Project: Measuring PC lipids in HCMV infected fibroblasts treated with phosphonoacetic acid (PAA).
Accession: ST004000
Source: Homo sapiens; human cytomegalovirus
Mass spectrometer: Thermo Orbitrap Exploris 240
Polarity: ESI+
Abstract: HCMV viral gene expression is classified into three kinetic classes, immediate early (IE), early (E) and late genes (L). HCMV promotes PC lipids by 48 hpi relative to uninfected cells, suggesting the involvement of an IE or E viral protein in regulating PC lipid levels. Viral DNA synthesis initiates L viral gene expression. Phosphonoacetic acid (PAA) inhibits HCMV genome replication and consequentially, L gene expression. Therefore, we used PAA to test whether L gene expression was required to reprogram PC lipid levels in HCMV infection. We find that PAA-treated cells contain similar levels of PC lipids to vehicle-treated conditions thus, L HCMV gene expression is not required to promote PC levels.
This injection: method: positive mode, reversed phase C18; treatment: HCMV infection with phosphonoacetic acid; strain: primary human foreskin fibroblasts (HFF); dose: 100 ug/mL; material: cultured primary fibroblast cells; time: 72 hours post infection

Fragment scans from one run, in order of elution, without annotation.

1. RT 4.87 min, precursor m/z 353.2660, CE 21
50.9244 5
54.9125 5
80.9478 9
82.1000 4
87.8849 5
131.1021 5
277.7236 4
353.2666 100

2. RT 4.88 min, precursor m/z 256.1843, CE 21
194.0096 12
256.1843 100

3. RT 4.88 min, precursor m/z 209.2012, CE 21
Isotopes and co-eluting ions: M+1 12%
67.9632 1
103.9251 1
139.0549 1
139.8170 1
149.0234 4
191.1433 1
202.0899 1
209.2012 100

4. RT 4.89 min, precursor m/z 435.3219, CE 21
55.9836 54
98.9844 80
125.1682 57
132.1413 60
133.0677 60
202.0898 100
285.7130 67

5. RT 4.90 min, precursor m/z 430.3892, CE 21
64.9775 10
80.8880 6
98.9844 8
158.9640 58
208.9539 8
311.2946 46
360.0275 8
377.3760 6
430.3887 100

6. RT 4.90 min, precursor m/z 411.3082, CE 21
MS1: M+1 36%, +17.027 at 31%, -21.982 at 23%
88.9880 1
181.8379 2
209.8786 1
264.1439 1
272.0030 2
275.8166 2
411.3080 100

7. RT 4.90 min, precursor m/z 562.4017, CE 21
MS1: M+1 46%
78.8955 5
88.1121 100
186.0651 5
212.8169 7
213.2446 5
242.1436 5
562.4020 20

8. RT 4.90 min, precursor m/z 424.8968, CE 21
63.0840 10
77.0780 12
86.0019 12
104.9841 10
158.9640 100
161.9628 12
169.9301 12
183.7916 11
193.0403 12
239.1486 25
288.9221 19
307.1534 12
327.8196 13
365.1930 24
410.9363 16
424.8974 46

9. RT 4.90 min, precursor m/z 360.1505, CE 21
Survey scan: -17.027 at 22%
101.0398 24
103.0385 19
203.0852 100
238.8856 18

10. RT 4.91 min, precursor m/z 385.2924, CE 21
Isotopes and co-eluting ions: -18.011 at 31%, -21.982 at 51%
84.9446 4
88.8663 4
108.1491 4
177.0642 4
184.7771 5
256.1414 4
314.2674 4
367.3364 8
385.2923 100

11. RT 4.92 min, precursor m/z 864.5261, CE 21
92.0768 14
105.0698 33
115.0730 13
133.0857 24
387.6871 15
723.1437 18
723.2239 14
733.8858 13
797.1987 13
864.5278 100

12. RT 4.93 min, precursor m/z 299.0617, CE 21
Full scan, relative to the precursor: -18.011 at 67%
51.9408 10
53.0187 12
53.9657 12
101.9561 14
177.9173 13
203.0852 69
212.1789 11
243.7971 11
243.8843 12
281.0513 32
283.0483 19
299.0621 100

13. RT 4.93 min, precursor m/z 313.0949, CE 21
59.9424 3
101.9665 3
172.0133 3
200.9311 3
227.0397 5
265.9905 3
281.0509 8
299.0620 13
313.0952 100

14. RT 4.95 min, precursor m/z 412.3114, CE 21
69.0314 4
74.0776 3
74.9805 4
185.1607 3
224.9359 3
228.0590 3
301.1412 15
308.0593 3
376.3188 13
399.0005 3
412.3122 100

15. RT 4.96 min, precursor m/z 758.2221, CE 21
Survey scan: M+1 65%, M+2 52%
134.9553 2
149.0448 8
202.0897 3
221.0847 7
239.0954 5
281.0504 13
295.1066 2
299.0616 22
341.0174 4
355.0704 10
359.0285 9
415.0361 13
429.0882 9
431.3142 2
503.1082 11
511.6810 2
625.6682 2
758.2213 100

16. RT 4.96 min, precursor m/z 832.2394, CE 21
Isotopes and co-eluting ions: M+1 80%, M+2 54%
107.9025 13
137.0636 13
149.0373 14
149.0447 18
221.0842 19
281.0513 26
290.7559 14
299.0620 36
321.8444 14
333.0285 16
342.0144 15
355.0699 100
355.7968 13
356.0711 53
412.8189 14
414.7046 14
429.0923 15
472.9504 16
538.4271 15
626.2499 15

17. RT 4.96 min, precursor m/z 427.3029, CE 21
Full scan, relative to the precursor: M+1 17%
67.0271 1
74.9676 1
96.9748 1
168.9805 1
427.3032 100

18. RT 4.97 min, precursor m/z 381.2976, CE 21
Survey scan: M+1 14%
75.9498 1
116.9646 1
140.9077 1
335.1179 1
381.2978 100

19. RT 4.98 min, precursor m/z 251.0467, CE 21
50.8980 2
50.9862 2
59.0491 3
223.0755 4
251.0468 100

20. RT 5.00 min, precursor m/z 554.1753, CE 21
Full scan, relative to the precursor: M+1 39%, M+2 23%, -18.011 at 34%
120.9666 33
164.0085 43
202.0664 40
203.0852 100
223.0632 24
256.8351 18
266.8840 20
308.1477 22
355.0717 21
371.0993 28
391.3203 32
433.3074 19
511.2787 69

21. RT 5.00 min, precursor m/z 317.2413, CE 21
102.1275 100
164.9254 21
182.2134 20
186.8189 19
192.7961 18
202.0901 35

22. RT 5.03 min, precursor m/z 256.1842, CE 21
256.0458 1
256.1844 4
256.2632 100

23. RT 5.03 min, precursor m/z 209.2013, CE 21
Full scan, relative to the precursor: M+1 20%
135.0804 1
149.0235 4
209.2011 100

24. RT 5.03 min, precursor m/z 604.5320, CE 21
187.4279 91
200.4664 100
251.5896 83
571.3318 87

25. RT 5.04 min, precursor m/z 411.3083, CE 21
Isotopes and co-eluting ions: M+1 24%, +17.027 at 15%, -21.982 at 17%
55.9172 1
62.9645 1
80.9480 1
85.0473 1
166.1483 1
173.9659 1
216.9199 1
395.4033 1
411.3080 100

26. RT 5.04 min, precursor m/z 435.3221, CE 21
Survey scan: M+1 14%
70.0472 88
130.1306 76
135.1497 88
202.0960 100

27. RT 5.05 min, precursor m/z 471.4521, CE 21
61.9587 31
88.1122 100
104.8930 37
202.7779 37
233.9298 38
267.8496 38
373.1088 36
381.1236 36
402.2915 36

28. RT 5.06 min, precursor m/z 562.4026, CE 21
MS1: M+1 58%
73.9225 4
88.1121 100
98.9954 5
100.0552 4
136.9266 5
151.8286 4
203.1375 4
261.9164 4
335.9388 5
349.3080 5
436.9193 4
562.4019 28

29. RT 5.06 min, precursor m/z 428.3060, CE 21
70.0960 8
336.3250 16
387.1066 9
428.3079 100

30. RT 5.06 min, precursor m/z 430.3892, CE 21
98.9842 9
104.0397 6
158.9641 55
184.0391 7
233.8376 6
311.2949 55
407.3750 6
430.3887 100
